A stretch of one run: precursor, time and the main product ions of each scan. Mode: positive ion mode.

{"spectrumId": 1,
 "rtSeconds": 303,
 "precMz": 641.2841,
 "data": [[125.0928, 241], [189.1086, 254], [227.0605, 395], [227.1275, 739], [229.0740, 172], [245.0729, 247], [263.0769, 320], [331.1878, 163], [337.2445, 153], [415.1648, 175], [453.1808, 607], [453.2446, 150], [469.2371, 232], [471.2004, 200], [625.3098, 163], [639.2921, 163], [639.3450, 479], [641.2900, 999]]}

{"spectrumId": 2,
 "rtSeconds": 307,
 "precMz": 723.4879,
 "data": [[135.1196, 22], [153.0945, 19], [184.0748, 68], [193.1232, 18], [197.0877, 18], [265.1376, 20], [409.2140, 18], [415.2505, 19], [417.2625, 19], [465.2901, 17], [644.4006, 18], [689.4102, 21], [720.4043, 30], [720.5200, 19], [721.3717, 42], [721.3981, 66], [721.4334, 66], [723.4855, 999]]}

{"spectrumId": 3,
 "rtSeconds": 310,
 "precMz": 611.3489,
 "data": [[163.1135, 114], [179.1024, 85], [222.1452, 85], [250.1347, 85], [277.1822, 90], [279.2340, 87], [427.2211, 100], [427.3572, 135], [428.3640, 233], [579.3092, 96], [595.2979, 137], [595.3544, 142], [607.4761, 106], [608.2917, 129], [608.3700, 121], [609.3306, 450], [609.4055, 144], [611.3409, 999]]}

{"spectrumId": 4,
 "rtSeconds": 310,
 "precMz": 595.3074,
 "data": [[141.0920, 84], [247.0710, 86], [247.1704, 106], [283.1248, 75], [283.1543, 119], [348.2091, 91], [349.1570, 80], [379.2115, 86], [407.2020, 155], [431.3089, 84], [437.2112, 97], [579.3965, 111], [581.3447, 91], [592.2518, 75], [592.3771, 215], [593.2828, 194], [593.3348, 506], [595.3069, 999]]}

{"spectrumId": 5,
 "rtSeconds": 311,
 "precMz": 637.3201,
 "data": [[125.0950, 163], [191.1466, 146], [237.1021, 218], [277.1855, 182], [293.2107, 124], [320.2307, 114], [335.2292, 234], [415.2436, 137], [437.2050, 150], [452.2629, 130], [455.3266, 117], [530.2541, 130], [611.3467, 166], [634.3542, 293], [634.4183, 280], [635.3222, 423], [635.3798, 599], [637.3208, 999]]}

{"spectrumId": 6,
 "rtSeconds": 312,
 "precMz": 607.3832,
 "data": [[171.1019, 130], [185.1242, 170], [195.1121, 176], [227.1265, 189], [281.1364, 220], [335.2179, 275], [407.3227, 124], [425.3468, 278], [426.3428, 127], [427.3579, 198], [429.2527, 176], [477.3036, 133], [568.3214, 130], [604.3000, 142], [604.3497, 266], [605.2803, 220], [605.3473, 421], [605.3937, 999]]}

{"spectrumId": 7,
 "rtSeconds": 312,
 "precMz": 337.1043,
 "data": [[119.0740, 53], [129.0955, 60], [141.1098, 55], [185.0762, 64], [190.1742, 55], [197.1309, 58], [209.0511, 78], [255.1256, 53], [266.1342, 64], [276.1897, 76], [293.1591, 55], [299.1903, 60], [301.1828, 60], [303.3215, 53], [306.2055, 55], [321.2327, 62], [335.2202, 999], [337.1081, 801]]}

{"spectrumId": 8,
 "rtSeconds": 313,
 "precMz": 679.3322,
 "data": [[162.0941, 53], [171.1072, 62], [184.0722, 214], [189.1120, 86], [211.0947, 60], [228.1295, 73], [293.1430, 53], [405.1575, 60], [451.3593, 64], [469.2365, 62], [505.3104, 60], [511.3838, 56], [641.3464, 78], [665.3242, 57], [675.3607, 53], [677.3696, 179], [677.4410, 999], [679.3318, 420]]}

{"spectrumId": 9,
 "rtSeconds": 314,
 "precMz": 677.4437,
 "data": [[109.0613, 57], [127.0756, 79], [184.0735, 74], [195.1015, 53], [227.1294, 93], [268.1570, 42], [283.1530, 46], [316.1031, 50], [415.2361, 53], [621.3470, 53], [639.3447, 77], [657.4321, 44], [657.4751, 53], [661.4001, 42], [674.3546, 67], [675.3613, 69], [675.4062, 50], [677.4464, 999]]}

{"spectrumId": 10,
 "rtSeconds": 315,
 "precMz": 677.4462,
 "data": [[107.0842, 30], [125.0972, 40], [142.9012, 28], [149.1295, 27], [173.1161, 28], [184.0781, 41], [187.1142, 27], [191.1072, 30], [227.1242, 44], [273.1581, 44], [337.2129, 29], [439.2456, 30], [487.2804, 41], [657.3741, 33], [674.3994, 68], [674.4788, 43], [675.3718, 96], [677.4448, 999]]}

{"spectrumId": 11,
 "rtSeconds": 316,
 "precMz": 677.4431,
 "data": [[97.1014, 34], [125.0935, 31], [147.0782, 25], [217.1564, 29], [227.1295, 46], [245.1384, 27], [323.2574, 25], [367.2131, 37], [369.2134, 36], [469.2341, 35], [486.3047, 29], [507.3074, 26], [674.4250, 31], [674.4673, 37], [675.3285, 31], [675.3852, 31], [675.4387, 53], [677.4445, 999]]}

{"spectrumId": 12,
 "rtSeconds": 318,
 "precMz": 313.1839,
 "data": [[85.0994, 197], [91.0501, 212], [119.0831, 129], [125.0539, 100], [133.1026, 94], [145.0619, 97], [151.1109, 185], [201.0254, 100], [223.2182, 103], [252.1456, 109], [253.1739, 118], [265.2174, 120], [293.2144, 999], [294.2108, 261], [295.2216, 409], [296.2769, 118], [311.2303, 300], [313.1842, 364]]}

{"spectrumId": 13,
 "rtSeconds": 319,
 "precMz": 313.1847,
 "data": [[91.0507, 622], [99.0800, 146], [105.0289, 112], [120.0874, 105], [121.1020, 180], [145.0993, 105], [149.1318, 150], [155.1087, 105], [199.0430, 116], [253.1756, 109], [269.1625, 116], [277.2222, 187], [283.0343, 146], [293.2090, 771], [294.2147, 235], [295.2257, 452], [296.2286, 204], [313.1856, 999]]}

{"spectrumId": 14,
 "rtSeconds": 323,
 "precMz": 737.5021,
 "data": [[147.1139, 8], [151.1207, 5], [153.0948, 7], [155.1053, 6], [163.1086, 7], [175.1263, 6], [184.0733, 9], [266.2375, 5], [287.1975, 6], [297.0278, 6], [437.2186, 6], [447.2679, 6], [459.3762, 6], [699.4341, 7], [733.5593, 9], [735.3293, 6], [735.4385, 12], [737.5016, 999]]}

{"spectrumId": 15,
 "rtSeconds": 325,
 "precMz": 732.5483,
 "data": [[117.0905, 639], [131.0737, 170], [175.1319, 383], [233.1770, 121], [247.1524, 132], [291.2166, 190], [353.2311, 101], [395.2659, 107], [407.3051, 101], [488.2861, 107], [493.3522, 99], [542.3019, 101], [695.4272, 101], [715.5046, 184], [716.5363, 101], [729.4105, 155], [729.4678, 103], [732.5517, 999]]}

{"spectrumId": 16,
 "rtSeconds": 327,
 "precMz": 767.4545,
 "data": [[151.0769, 90], [192.1383, 63], [227.1269, 142], [254.2932, 59], [263.1602, 59], [355.1951, 93], [397.2283, 84], [403.2643, 59], [438.2041, 109], [477.2824, 91], [512.3472, 65], [580.3479, 63], [753.4459, 68], [763.4806, 68], [764.5246, 154], [765.4401, 215], [765.5047, 84], [767.4551, 999]]}

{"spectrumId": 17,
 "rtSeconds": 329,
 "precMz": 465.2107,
 "data": [[95.0491, 61], [163.1131, 57], [178.9783, 58], [185.1144, 60], [277.0063, 78], [315.0844, 52], [384.1584, 57], [385.2935, 999], [386.3043, 101], [419.1788, 110], [435.1523, 142], [440.1536, 81], [445.2929, 66], [445.3167, 53], [458.1364, 61], [458.1656, 93], [463.2666, 73], [463.3527, 70]]}

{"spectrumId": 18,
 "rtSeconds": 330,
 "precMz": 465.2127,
 "data": [[175.1508, 90], [185.1294, 89], [211.1354, 90], [221.1015, 69], [305.1749, 76], [333.2292, 76], [385.2519, 105], [385.2919, 999], [386.3029, 273], [388.6769, 80], [401.1680, 79], [435.1488, 130], [440.1563, 171], [440.2030, 72], [442.2054, 173], [445.2896, 99], [458.1635, 115], [462.3635, 102]]}

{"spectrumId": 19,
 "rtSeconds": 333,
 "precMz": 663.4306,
 "data": [[143.0884, 30], [149.1281, 38], [159.1168, 30], [187.1338, 39], [277.1540, 42], [299.1936, 37], [327.2192, 36], [357.2104, 33], [369.2479, 36], [423.1584, 34], [469.3285, 34], [491.1608, 30], [506.3864, 31], [579.3994, 30], [660.3807, 31], [661.3613, 47], [661.3923, 48], [663.4269, 999]]}

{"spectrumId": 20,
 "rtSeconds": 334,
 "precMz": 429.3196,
 "data": [[117.0901, 108], [125.0871, 76], [136.1187, 74], [137.1275, 74], [177.0971, 76], [181.1020, 71], [185.1358, 81], [201.1626, 111], [207.0706, 81], [252.1877, 74], [310.2524, 98], [331.2174, 81], [396.3101, 79], [411.2527, 76], [413.2989, 98], [427.2607, 86], [427.3664, 123], [429.3188, 999]]}

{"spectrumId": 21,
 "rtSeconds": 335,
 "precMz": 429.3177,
 "data": [[109.0972, 85], [117.0905, 144], [137.1343, 54], [151.0693, 59], [175.1338, 133], [187.1530, 59], [263.1027, 54], [271.2055, 64], [273.1882, 50], [401.3662, 59], [404.1697, 51], [410.6778, 51], [411.3165, 62], [411.3639, 81], [413.3226, 64], [419.1832, 76], [427.3579, 51], [429.3161, 999]]}

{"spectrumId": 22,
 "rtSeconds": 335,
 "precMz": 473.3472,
 "data": [[81.0703, 144], [125.0936, 169], [128.0657, 119], [146.1125, 153], [175.1172, 119], [175.1359, 150], [189.1097, 131], [195.1317, 125], [315.2402, 119], [357.2135, 119], [371.2732, 125], [385.1758, 131], [428.1649, 122], [429.3489, 134], [440.5321, 119], [455.3474, 140], [471.3619, 172], [473.3459, 999]]}

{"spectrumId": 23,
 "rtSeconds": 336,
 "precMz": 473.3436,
 "data": [[101.0766, 77], [117.0898, 194], [123.0812, 80], [147.1148, 77], [151.1156, 94], [159.0799, 99], [206.1429, 85], [219.1239, 80], [221.1149, 140], [233.1760, 111], [234.1729, 104], [392.3900, 80], [453.3317, 143], [457.3289, 206], [468.1255, 80], [471.2953, 85], [471.3429, 310], [473.3440, 999]]}

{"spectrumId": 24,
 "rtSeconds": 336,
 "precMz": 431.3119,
 "data": [[103.0704, 175], [113.9538, 108], [117.0898, 259], [118.0893, 178], [130.0963, 221], [157.1257, 125], [159.1208, 111], [175.1314, 248], [233.1818, 122], [249.0951, 134], [256.1090, 125], [257.1203, 131], [287.2052, 117], [395.2804, 117], [413.2900, 125], [426.2229, 146], [429.2714, 192], [429.3204, 999]]}

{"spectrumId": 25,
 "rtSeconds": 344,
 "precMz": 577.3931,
 "data": [[89.0578, 13], [131.0681, 9], [133.0887, 9], [149.1039, 7], [151.1090, 7], [162.1156, 8], [171.1035, 8], [213.1204, 8], [221.1372, 6], [227.1234, 12], [335.1717, 7], [387.2438, 8], [487.3317, 7], [495.3877, 28], [574.4399, 8], [575.2831, 115], [575.4070, 8], [577.3915, 999]]}

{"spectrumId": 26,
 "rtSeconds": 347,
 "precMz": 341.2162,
 "data": [[81.0691, 64], [91.0528, 97], [95.0831, 68], [119.0824, 68], [142.1236, 68], [159.0077, 99], [169.0725, 75], [185.0264, 90], [227.0700, 72], [247.2030, 68], [269.2231, 70], [281.1496, 66], [307.2313, 105], [312.9841, 72], [323.2037, 88], [323.2605, 75], [335.2036, 90], [341.2145, 999]]}

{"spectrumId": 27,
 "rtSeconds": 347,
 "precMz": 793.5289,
 "data": [[184.0707, 28], [301.2130, 30], [321.1631, 29], [469.2441, 34], [499.2675, 29], [675.4594, 44], [693.4752, 185], [694.4683, 89], [695.4812, 40], [709.4365, 35], [790.4009, 56], [790.4955, 30], [790.5483, 31], [791.3805, 44], [791.4359, 31], [791.4698, 44], [791.5109, 41], [793.5282, 999]]}

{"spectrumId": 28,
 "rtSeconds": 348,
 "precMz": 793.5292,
 "data": [[97.0612, 30], [184.0739, 32], [227.1248, 31], [469.2744, 33], [675.4656, 33], [693.4711, 238], [694.4869, 79], [789.3967, 46], [789.4734, 32], [790.4575, 29], [790.4929, 30], [790.5677, 57], [791.4006, 53], [791.4363, 63], [791.4811, 39], [791.5997, 47], [792.0116, 31], [793.5283, 999]]}

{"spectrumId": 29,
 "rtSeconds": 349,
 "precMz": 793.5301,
 "data": [[161.0913, 27], [175.1290, 21], [227.1261, 27], [243.1390, 24], [336.2180, 23], [675.4648, 30], [675.6313, 24], [693.4721, 173], [694.4823, 76], [695.4937, 30], [715.5228, 33], [716.5325, 37], [789.5926, 21], [790.5655, 43], [791.4368, 35], [791.4804, 26], [791.9911, 21], [793.5310, 999]]}

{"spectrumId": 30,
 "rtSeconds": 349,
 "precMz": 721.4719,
 "data": [[155.1061, 34], [163.1137, 39], [184.0705, 28], [239.1652, 33], [313.1410, 30], [353.2344, 33], [385.1780, 68], [386.1874, 40], [537.3354, 37], [584.2422, 28], [644.5334, 28], [645.4905, 68], [718.2708, 28], [718.4657, 41], [719.3241, 33], [719.4258, 69], [719.4875, 56], [721.4716, 999]]}

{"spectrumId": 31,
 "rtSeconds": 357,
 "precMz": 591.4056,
 "data": [[85.1004, 51], [109.1024, 61], [141.1680, 61], [160.0734, 56], [227.0691, 48], [232.1324, 50], [265.1650, 54], [371.2575, 48], [395.3322, 94], [408.2320, 58], [409.3511, 48], [424.2014, 61], [492.3185, 64], [525.3374, 71], [588.4022, 115], [589.3302, 61], [589.4189, 117], [591.4081, 999]]}

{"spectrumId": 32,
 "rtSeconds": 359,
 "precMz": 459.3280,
 "data": [[85.0993, 57], [89.0579, 68], [133.0863, 94], [153.0906, 72], [155.1032, 26], [177.1139, 45], [199.1231, 26], [232.1322, 63], [380.2118, 24], [415.1866, 54], [415.3553, 108], [416.3607, 41], [433.1922, 65], [441.3347, 44], [443.3530, 40], [457.2845, 30], [457.3665, 84], [459.3308, 999]]}

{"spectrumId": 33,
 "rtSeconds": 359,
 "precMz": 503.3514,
 "data": [[85.1000, 53], [89.0578, 53], [133.0840, 65], [141.1652, 54], [177.1116, 74], [199.1319, 31], [379.1607, 39], [397.1738, 64], [406.2394, 34], [415.1804, 196], [433.1909, 220], [451.2073, 43], [456.2173, 69], [457.2105, 52], [500.3605, 31], [501.3179, 56], [501.3682, 36], [503.3549, 999]]}

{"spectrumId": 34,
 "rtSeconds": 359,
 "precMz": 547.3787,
 "data": [[83.0870, 31], [89.0587, 34], [106.0527, 39], [109.1005, 33], [125.0906, 39], [133.0830, 45], [184.0665, 31], [227.1275, 47], [357.2240, 43], [358.2265, 31], [371.2425, 43], [383.2054, 49], [388.3100, 123], [401.2147, 66], [527.3208, 84], [545.2996, 50], [545.3463, 140], [547.3820, 999]]}

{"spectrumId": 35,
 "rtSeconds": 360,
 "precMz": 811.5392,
 "data": [[133.0816, 15], [184.0711, 13], [221.1311, 7], [293.2127, 7], [313.2856, 7], [513.3551, 8], [593.3542, 7], [640.3846, 7], [806.5726, 7], [807.4438, 9], [807.5219, 7], [807.5841, 55], [808.4399, 7], [808.4996, 7], [808.5892, 29], [809.4392, 20], [809.5452, 16], [811.5402, 999]]}

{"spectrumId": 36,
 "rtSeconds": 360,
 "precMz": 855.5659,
 "data": [[851.5857, 69], [851.6157, 71], [852.5595, 47], [852.6109, 68], [853.5891, 387], [855.5660, 999]]}

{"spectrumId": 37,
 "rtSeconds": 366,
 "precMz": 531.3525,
 "data": [[117.0849, 60], [171.0925, 55], [175.1302, 112], [201.1448, 112], [227.1258, 130], [233.0688, 40], [245.1375, 58], [343.2469, 194], [369.2299, 102], [371.2363, 112], [372.2382, 47], [387.2449, 121], [511.3634, 45], [513.3402, 237], [513.3838, 42], [514.3423, 118], [529.3507, 377], [531.3490, 999]]}

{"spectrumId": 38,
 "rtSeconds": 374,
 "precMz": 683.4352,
 "data": [[85.1155, 24], [153.0916, 24], [261.1891, 31], [303.1363, 25], [317.1715, 28], [482.3803, 23], [500.3922, 53], [501.4013, 27], [518.4079, 42], [519.4063, 24], [557.3015, 25], [589.4257, 60], [597.3198, 43], [666.4150, 26], [680.4180, 38], [680.4805, 54], [681.4313, 123], [683.4300, 999]]}

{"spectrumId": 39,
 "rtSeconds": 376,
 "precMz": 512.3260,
 "data": [[85.1014, 70], [89.0586, 74], [97.0991, 28], [109.0998, 28], [133.0841, 63], [141.1647, 72], [175.0956, 38], [177.1108, 145], [221.1413, 52], [265.1561, 48], [431.2592, 46], [435.3757, 40], [509.2522, 33], [509.3171, 149], [509.8154, 42], [510.2725, 30], [510.3403, 70], [512.3237, 999]]}

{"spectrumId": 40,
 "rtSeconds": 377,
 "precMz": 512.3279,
 "data": [[85.0999, 41], [89.0593, 110], [133.0847, 146], [146.0924, 24], [166.0903, 37], [177.1116, 91], [188.1030, 30], [221.1374, 47], [232.1316, 30], [254.1429, 29], [417.7393, 25], [501.3310, 56], [501.8396, 28], [509.3143, 113], [509.8182, 53], [510.3174, 32], [510.3391, 30], [512.3237, 999]]}

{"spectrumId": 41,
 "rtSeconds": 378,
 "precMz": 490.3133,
 "data": [[89.0582, 138], [124.0794, 32], [133.0853, 164], [144.0773, 38], [155.0984, 40], [166.0901, 49], [177.1097, 98], [188.1030, 55], [199.1253, 42], [210.1167, 43], [221.1383, 46], [232.1322, 28], [395.2258, 33], [479.3203, 71], [487.3040, 120], [487.8085, 83], [488.3195, 52], [490.3107, 999]]}

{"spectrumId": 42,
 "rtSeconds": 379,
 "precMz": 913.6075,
 "data": [[89.0576, 7], [909.6179, 95], [910.5349, 6], [910.6140, 57], [911.6255, 34], [913.6082, 999]]}

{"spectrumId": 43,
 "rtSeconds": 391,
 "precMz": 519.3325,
 "data": [[89.0595, 58], [517.3709, 999], [519.3306, 683]]}

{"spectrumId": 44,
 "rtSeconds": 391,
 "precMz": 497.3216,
 "data": [[85.1007, 131], [89.0583, 106], [117.0895, 122], [133.0852, 204], [141.1673, 35], [177.1123, 95], [184.0746, 31], [191.0873, 29], [199.1295, 35], [221.1366, 32], [265.1640, 55], [327.2079, 35], [494.3222, 39], [494.3648, 36], [494.8177, 117], [495.3232, 299], [495.3770, 85], [497.3187, 999]]}

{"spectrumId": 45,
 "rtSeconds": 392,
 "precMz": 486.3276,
 "data": [[85.1022, 692], [89.0599, 405], [115.0751, 999], [117.0878, 503], [156.0925, 418], [165.1304, 392], [193.1199, 810], [219.1297, 372], [301.1731, 457], [339.2638, 359], [368.3000, 457], [411.3226, 719], [429.3093, 477], [439.3205, 895], [461.2716, 372], [469.3294, 542], [483.2908, 503], [483.3428, 490]]}

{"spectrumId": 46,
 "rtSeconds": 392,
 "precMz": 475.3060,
 "data": [[85.0993, 72], [89.0602, 71], [108.0860, 40], [117.0903, 57], [133.0865, 43], [473.3450, 999], [475.3056, 639]]}

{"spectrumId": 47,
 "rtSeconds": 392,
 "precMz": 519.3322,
 "data": [[117.0899, 49], [516.3740, 40], [517.3707, 999], [519.3318, 802]]}

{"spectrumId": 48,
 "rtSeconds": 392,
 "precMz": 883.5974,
 "data": [[85.0996, 9], [99.1152, 11], [134.0898, 8], [156.0773, 8], [184.0703, 9], [470.2952, 10], [485.3401, 8], [605.3401, 7], [771.4150, 9], [879.5073, 12], [879.6035, 25], [879.6516, 38], [880.5212, 13], [880.6226, 18], [880.6680, 16], [881.6011, 48], [881.6824, 9], [883.5963, 999]]}

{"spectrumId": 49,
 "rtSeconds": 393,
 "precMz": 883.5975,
 "data": [[89.0617, 5], [133.0950, 7], [254.1578, 6], [365.2672, 6], [421.2425, 7], [441.3116, 6], [467.3361, 5], [879.4854, 6], [879.5462, 13], [879.6265, 34], [880.5692, 9], [880.6147, 19], [880.6589, 16], [881.4432, 8], [881.4811, 7], [881.5240, 7], [881.5935, 38], [883.6001, 999]]}

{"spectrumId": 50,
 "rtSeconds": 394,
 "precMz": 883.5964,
 "data": [[85.1009, 7], [89.0657, 5], [141.1651, 9], [181.1214, 7], [185.0903, 5], [231.1406, 5], [247.2202, 5], [291.1907, 5], [537.3376, 5], [879.5580, 21], [879.6082, 26], [879.6498, 27], [880.6100, 17], [881.4665, 10], [881.6191, 32], [883.5981, 999]]}

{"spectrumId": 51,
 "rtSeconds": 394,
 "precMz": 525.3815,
 "data": [[87.0427, 404], [99.0799, 270], [108.0853, 475], [117.0909, 999], [130.0989, 362], [159.1183, 350], [161.1242, 308], [166.1239, 308], [168.1231, 566], [175.1327, 932], [204.1552, 508], [233.1746, 520], [234.1758, 283], [255.1901, 316], [522.3743, 370], [523.3096, 291], [523.3493, 475], [523.3923, 404]]}

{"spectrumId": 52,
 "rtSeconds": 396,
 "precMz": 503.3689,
 "data": [[87.0434, 186], [99.0796, 239], [101.0969, 171], [108.0855, 580], [117.0903, 999], [118.0952, 159], [137.1047, 383], [146.1109, 159], [157.1203, 114], [166.1273, 233], [175.1344, 749], [204.1533, 434], [233.1738, 417], [291.2173, 252], [485.3341, 163], [500.3815, 161], [501.3394, 605], [501.3840, 390]]}

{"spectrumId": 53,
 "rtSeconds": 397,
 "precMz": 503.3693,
 "data": [[87.0431, 245], [99.0796, 284], [101.0910, 99], [108.0854, 548], [115.0745, 85], [117.0905, 999], [118.0927, 132], [137.1066, 390], [166.1285, 225], [175.1311, 901], [176.1375, 106], [195.1503, 136], [233.1752, 382], [234.1783, 107], [291.2154, 118], [485.3275, 104], [501.3407, 582], [501.3872, 332]]}

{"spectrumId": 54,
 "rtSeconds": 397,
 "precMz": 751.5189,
 "data": [[184.0732, 5], [251.1301, 5], [747.5706, 9], [748.4479, 6], [748.5320, 6], [749.4439, 11], [749.5323, 10], [751.5179, 999]]}

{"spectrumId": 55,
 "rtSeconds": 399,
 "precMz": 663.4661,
 "data": [[184.0729, 8], [660.4818, 7], [660.5112, 9], [661.3759, 7], [661.4446, 11], [661.4843, 9], [663.4656, 999]]}

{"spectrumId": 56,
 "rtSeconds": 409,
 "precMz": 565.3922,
 "data": [[81.0294, 313], [101.0915, 200], [103.0748, 166], [115.0771, 408], [117.0894, 455], [157.1077, 200], [175.1334, 353], [186.1243, 999], [215.1461, 506], [219.1651, 184], [233.1733, 177], [244.1626, 163], [291.2146, 217], [375.2276, 401], [505.3354, 197], [549.3604, 330], [562.3990, 449], [563.3685, 418]]}

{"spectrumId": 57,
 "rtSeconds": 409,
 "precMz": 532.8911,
 "data": [[87.0419, 66], [108.0857, 371], [115.0733, 80], [117.0898, 645], [137.1060, 426], [146.1109, 106], [166.1276, 153], [175.1336, 458], [195.1442, 66], [204.1555, 110], [233.1745, 244], [262.1906, 70], [321.2333, 73], [489.2902, 69], [530.3494, 129], [530.4088, 94], [530.4429, 83], [531.3831, 999]]}

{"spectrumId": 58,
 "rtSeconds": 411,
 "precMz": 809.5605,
 "data": [[184.0747, 7], [355.2841, 11], [356.2901, 6], [805.5505, 7], [805.6090, 13], [806.4714, 7], [806.5370, 7], [806.6116, 20], [807.5049, 16], [807.6056, 8], [809.5595, 999]]}

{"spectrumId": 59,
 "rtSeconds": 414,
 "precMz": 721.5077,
 "data": [[184.0768, 9], [718.4517, 7], [718.4819, 6], [719.4340, 25], [719.4895, 13], [719.5735, 5], [721.5078, 999]]}

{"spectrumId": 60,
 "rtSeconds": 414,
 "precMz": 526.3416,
 "data": [[89.0580, 102], [117.0888, 24], [133.0844, 70], [144.0754, 30], [166.0892, 31], [177.1116, 74], [188.1039, 46], [210.1195, 26], [232.1291, 26], [417.2343, 18], [493.3267, 19], [515.3468, 55], [515.8488, 29], [523.3331, 71], [523.3770, 16], [523.8336, 30], [524.3602, 27], [526.3396, 999]]}

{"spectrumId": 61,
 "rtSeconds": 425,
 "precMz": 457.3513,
 "data": [[173.1308, 10], [421.3471, 35], [422.3501, 14], [437.3436, 29], [439.3546, 26], [440.3596, 12], [455.3527, 250], [457.3496, 999]]}

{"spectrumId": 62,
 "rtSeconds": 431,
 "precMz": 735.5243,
 "data": [[117.0875, 7], [139.0740, 5], [173.0886, 6], [185.1134, 8], [233.0837, 5], [244.1529, 5], [272.1799, 7], [289.2032, 9], [330.8694, 8], [369.2951, 19], [665.0190, 5], [731.5734, 9], [732.5126, 9], [732.5746, 12], [733.4531, 25], [733.4964, 12], [733.6000, 5], [735.5218, 999]]}

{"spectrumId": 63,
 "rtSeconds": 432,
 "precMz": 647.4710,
 "data": [[81.0312, 19], [89.0588, 18], [99.0780, 15], [117.0893, 27], [133.0848, 19], [186.1252, 35], [201.1298, 21], [215.1444, 19], [244.1597, 14], [276.1543, 11], [419.2690, 14], [564.6497, 11], [644.4502, 13], [644.7363, 14], [645.0737, 47], [645.4089, 65], [645.7519, 20], [647.4688, 999]]}

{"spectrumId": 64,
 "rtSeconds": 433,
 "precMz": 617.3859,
 "data": [[89.0585, 98], [117.0902, 65], [133.0856, 75], [177.1113, 80], [245.9408, 70], [267.9410, 67], [351.9584, 80], [393.9701, 90], [413.9726, 79], [455.9883, 65], [477.9855, 101], [540.0066, 226], [558.0204, 67], [613.9149, 64], [615.3836, 58], [615.4266, 82], [615.7245, 110], [617.3849, 999]]}

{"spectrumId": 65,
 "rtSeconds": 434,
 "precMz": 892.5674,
 "data": [[89.0591, 33], [133.0879, 24], [265.1627, 20], [283.2614, 14], [419.2324, 17], [441.3366, 23], [447.3276, 14], [451.3286, 17], [463.3276, 25], [835.5709, 17], [859.5663, 21], [860.5883, 20], [888.6280, 20], [889.5586, 20], [889.5956, 25], [890.0852, 227], [890.5903, 167], [892.5663, 999]]}

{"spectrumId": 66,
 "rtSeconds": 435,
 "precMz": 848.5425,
 "data": [[89.0619, 26], [133.0841, 30], [177.1096, 18], [283.2611, 18], [313.3072, 12], [816.5302, 14], [838.0504, 12], [838.5475, 12], [845.5433, 15], [846.0612, 215], [846.5647, 294], [848.5401, 999]]}

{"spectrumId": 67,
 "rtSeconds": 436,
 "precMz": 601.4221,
 "data": [[81.0306, 259], [89.0594, 188], [99.0796, 302], [117.0896, 999], [157.1037, 378], [175.1329, 316], [177.1153, 165], [186.1236, 915], [206.1389, 162], [215.1439, 656], [233.1769, 387], [244.1657, 500], [273.1875, 349], [389.2477, 165], [447.2939, 334], [505.3344, 347], [563.3741, 353], [598.4846, 270]]}

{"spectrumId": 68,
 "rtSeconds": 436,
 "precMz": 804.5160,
 "data": [[89.0593, 21], [117.0905, 11], [133.0854, 43], [177.1131, 31], [221.1380, 19], [265.1622, 12], [283.2650, 22], [793.5226, 24], [794.0249, 15], [801.5203, 14], [802.0354, 271], [802.5370, 254], [804.5121, 999]]}

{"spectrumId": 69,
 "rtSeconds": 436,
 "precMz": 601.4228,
 "data": [[81.0310, 221], [99.0812, 111], [117.0907, 608], [137.1043, 102], [157.1019, 357], [175.1317, 251], [186.1236, 999], [215.1452, 500], [233.1734, 258], [244.1664, 317], [273.1840, 260], [291.2148, 133], [302.2066, 118], [331.2121, 191], [389.2510, 299], [447.2881, 273], [505.3359, 209], [563.3732, 255]]}

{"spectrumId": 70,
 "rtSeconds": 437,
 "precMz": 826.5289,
 "data": [[85.1000, 13], [89.0588, 35], [117.0917, 9], [133.0851, 42], [221.1387, 11], [313.3094, 13], [334.1890, 9], [366.2745, 12], [794.5259, 9], [815.5363, 18], [816.0358, 17], [816.5336, 16], [823.5754, 57], [824.0506, 200], [824.5530, 213], [826.5280, 999]]}

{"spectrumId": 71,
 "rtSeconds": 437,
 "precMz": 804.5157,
 "data": [[89.0574, 38], [133.0847, 38], [144.0741, 10], [177.1102, 17], [188.1030, 11], [265.1660, 10], [283.2654, 28], [771.5066, 12], [772.0153, 11], [793.5245, 22], [794.0306, 17], [802.0345, 233], [802.5356, 215], [804.5137, 999]]}

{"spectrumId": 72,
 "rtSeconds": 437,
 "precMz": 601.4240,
 "data": [[81.0301, 202], [99.0793, 146], [117.0910, 578], [157.1038, 422], [175.1336, 457], [186.1228, 999], [215.1439, 583], [233.1734, 262], [244.1639, 422], [273.1852, 172], [302.2063, 130], [331.2127, 162], [371.2414, 187], [389.2486, 531], [447.2919, 410], [505.3337, 226], [506.3432, 141], [563.3760, 368]]}

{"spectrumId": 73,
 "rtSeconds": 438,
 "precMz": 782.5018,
 "data": [[87.0440, 9], [89.0587, 47], [133.0851, 47], [144.0766, 12], [166.0906, 10], [177.1125, 25], [221.1379, 13], [243.1495, 9], [265.1646, 14], [283.2646, 21], [333.1914, 10], [377.2137, 10], [771.5075, 13], [772.0107, 21], [779.5493, 51], [780.0211, 185], [780.5257, 185], [782.5003, 999]]}

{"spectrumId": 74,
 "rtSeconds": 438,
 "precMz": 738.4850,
 "data": [[87.0441, 62], [89.0584, 293], [133.0851, 364], [155.1009, 70], [177.1104, 334], [199.1231, 80], [221.1386, 196], [265.1680, 81], [283.2625, 146], [309.1931, 64], [313.3103, 98], [357.3379, 81], [727.4838, 82], [727.9920, 77], [735.4644, 114], [735.5187, 222], [735.9956, 999], [736.4981, 995]]}
